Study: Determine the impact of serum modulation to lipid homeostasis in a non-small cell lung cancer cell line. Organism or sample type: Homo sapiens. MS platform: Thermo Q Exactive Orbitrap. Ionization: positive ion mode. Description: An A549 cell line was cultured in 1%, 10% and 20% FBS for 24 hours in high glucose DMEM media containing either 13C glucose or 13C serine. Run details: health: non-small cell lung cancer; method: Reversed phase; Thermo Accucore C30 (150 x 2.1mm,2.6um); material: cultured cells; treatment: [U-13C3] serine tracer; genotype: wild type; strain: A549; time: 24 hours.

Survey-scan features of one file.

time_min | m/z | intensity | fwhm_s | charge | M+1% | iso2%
16.71 | 721.556 | 1.9e5 | 10 | - | - | -
16.71 | 341.099 | 1.8e5 | 154 | - | - | -
16.73 | 608.464 | 4.1e5 | 10 | 1 | 32 | -
16.73 | 776.295 | 3.7e5 | 5 | 1 | 29 | -
16.73 | 798.277 | 2.4e5 | 5 | 1 | 32 | -
16.73 | 758.284 | 1.6e5 | 5 | - | - | -
16.73 | 820.569 | 1.3e5 | 12 | 1 | 56 | -
16.73 | 750.563 | 1.2e5 | 7 | 1 | 52 | -
16.73 | 383.351 | 8.8e4 | 24 | - | - | -
16.74 | 774.279 | 3.1e5 | 6 | 1 | 37 | -
16.74 | 793.322 | 1.2e5 | 5 | - | - | -
16.74 | 891.299 | 1.2e5 | 6 | - | - | -
16.74 | 750.504 | 1.1e5 | 9 | 1 | 54 | -
16.75 | 877.634 | 7.0e5 | 6 | 1 | 51 | 13
16.75 | 796.261 | 1.9e5 | 5 | - | - | -
16.76 | 791.306 | 2.9e5 | 5 | 1 | 31 | -
16.76 | 768.493 | 1.4e5 | 22 | - | - | -
16.76 | 717.524 | 1.4e5 | 32 | - | - | -
16.76 | 513.536 | 1.4e5 | 6 | - | - | -
16.76 | 837.640 | 1.4e5 | 6 | 1 | 53 | -
16.76 | 699.540 | 1.3e5 | 8 | - | - | -
16.76 | 271.115 | 1.2e5 | 256 | - | - | -
16.76 | 810.477 | 1.1e5 | 17 | - | - | -
16.77 | 712.490 | 2.4e5 | 8 | 1 | 55 | -
16.77 | 854.645 | 1.2e5 | 7 | - | - | -
16.77 | 327.141 | 9.8e4 | 257 | - | - | -
16.78 | 742.536 | 4.3e5 | 18 | 1 | 46 | -
16.78 | 923.290 | 1.3e5 | 12 | - | - | -
16.79 | 688.490 | 3.6e5 | 8 | 1 | 46 | -
16.80 | 753.522 | 7.2e5 | 20 | - | - | -
16.80 | 340.356 | 4.1e5 | 24 | 1 | 24 | -
16.83 | 663.417 | 4.2e5 | 6 | 1 | 36 | 13
16.83 | 762.541 | 1.5e5 | 11 | - | - | -
16.83 | 690.497 | 1.3e5 | 8 | - | - | -
16.84 | 380.241 | 9.8e4 | 88 | - | - | -
16.85 | 297.082 | 3.6e5 | 355 | - | - | -
16.85 | 769.498 | 1.3e5 | 17 | - | - | -
16.86 | 876.558 | 4.4e5 | 6 | 1 | 47 | 96
16.86 | 881.514 | 1.1e5 | 7 | 1 | 63 | -
16.86 | 721.584 | 9.4e4 | 8 | - | - | -
16.87 | 599.503 | 1.6e5 | 6 | 1 | 33 | -
16.88 | 597.486 | 9.7e4 | 7 | 1 | 55 | -
16.89 | 792.552 | 6.8e5 | 16 | 1 | 49 | -
16.90 | 760.487 | 1.9e5 | 8 | 1 | 64 | -
16.90 | 788.521 | 1.1e5 | 18 | - | - | -
16.91 | 782.469 | 9.7e4 | 8 | - | - | -
16.91 | 885.547 | 1.2e5 | 8 | 1 | 60 | -
16.92 | 907.529 | 2.4e5 | 6 | 1 | 51 | -
16.92 | 929.511 | 9.9e4 | 7 | 1 | 58 | -
16.93 | 625.518 | 2.4e5 | 8 | 1 | 48 | -
16.95 | 236.112 | 3.5e5 | 280 | - | - | -
16.95 | 285.184 | 1.3e5 | 188 | - | - | -
16.95 | 322.174 | 1.0e5 | 41 | - | - | -
16.95 | 752.578 | 9.9e4 | 7 | - | - | -
16.96 | 662.510 | 1.6e5 | 11 | 1 | 47 | -
16.96 | 632.276 | 1.4e5 | 6 | - | - | -
16.96 | 649.303 | 1.2e5 | 5 | - | - | -
16.96 | 689.494 | 1.1e5 | 6 | - | - | -
16.97 | 586.437 | 4.9e5 | 6 | 1 | 38 | -
16.98 | 341.108 | 6.2e5 | 198 | - | - | -
16.98 | 719.568 | 3.0e5 | 6 | 1 | 40 | -
16.99 | 610.576 | 1.2e5 | 23 | - | - | -
17.00 | 397.146 | 3.5e5 | 215 | - | - | -
17.00 | 860.493 | 2.0e5 | 8 | 1 | 54 | -
17.00 | 891.300 | 1.9e5 | 5 | - | - | -
17.00 | 715.573 | 1.7e5 | 2 | - | - | -
17.00 | 814.536 | 1.5e5 | 9 | 1 | 63 | -
17.00 | 750.541 | 1.1e5 | 11 | - | - | -
17.00 | 874.272 | 1.1e5 | 5 | - | - | -
17.00 | 332.330 | 9.1e4 | 57 | - | - | -
17.01 | 538.161 | 7.4e5 | 19 | - | - | -
17.01 | 641.590 | 1.7e5 | 9 | - | - | -
17.01 | 887.511 | 1.3e5 | 9 | - | - | -
17.01 | 415.036 | 9.2e4 | 24 | - | - | -
17.02 | 818.508 | 2.1e5 | 9 | 1 | 58 | -
17.02 | 784.564 | 1.5e5 | 5 | - | - | -
17.02 | 575.501 | 1.4e5 | 10 | 1 | 39 | -
17.02 | 870.520 | 1.3e5 | 10 | - | - | -
17.03 | 720.496 | 1.4e5 | 9 | - | - | -
17.04 | 714.504 | 4.9e5 | 16 | 1 | 49 | -
17.04 | 640.586 | 4.0e5 | 9 | - | - | -
17.04 | 519.138 | 2.1e5 | 21 | 1 | 40 | -
17.04 | 764.542 | 1.8e5 | 6 | - | - | -
17.04 | 254.161 | 1.2e5 | 184 | - | - | -
17.05 | 503.107 | 2.9e5 | 22 | 1 | 34 | 25
17.06 | 539.161 | 2.2e5 | 15 | - | - | -
17.06 | 748.583 | 1.0e5 | 26 | 1 | 51 | -
17.07 | 714.574 | 9.2e4 | 6 | - | - | -
17.08 | 721.545 | 2.5e5 | 18 | - | - | -
17.08 | 513.536 | 1.8e5 | 6 | - | - | -
17.08 | 420.222 | 1.0e5 | 115 | - | - | -
17.09 | 738.541 | 6.7e5 | 10 | 1 | 49 | -
17.09 | 675.588 | 4.4e5 | 6 | 1 | 41 | -
17.09 | 692.593 | 1.6e5 | 5 | - | - | -
17.09 | 788.541 | 1.3e5 | 5 | - | - | -
17.09 | 813.536 | 1.2e5 | 16 | - | - | -
17.10 | 810.599 | 1.1e5 | 7 | 1 | 65 | -
17.11 | 708.553 | 6.9e5 | 11 | 1 | 44 | 11
17.11 | 326.128 | 1.4e5 | 206 | - | - | -
17.12 | 845.528 | 9.3e4 | 11 | 1 | 84 | -
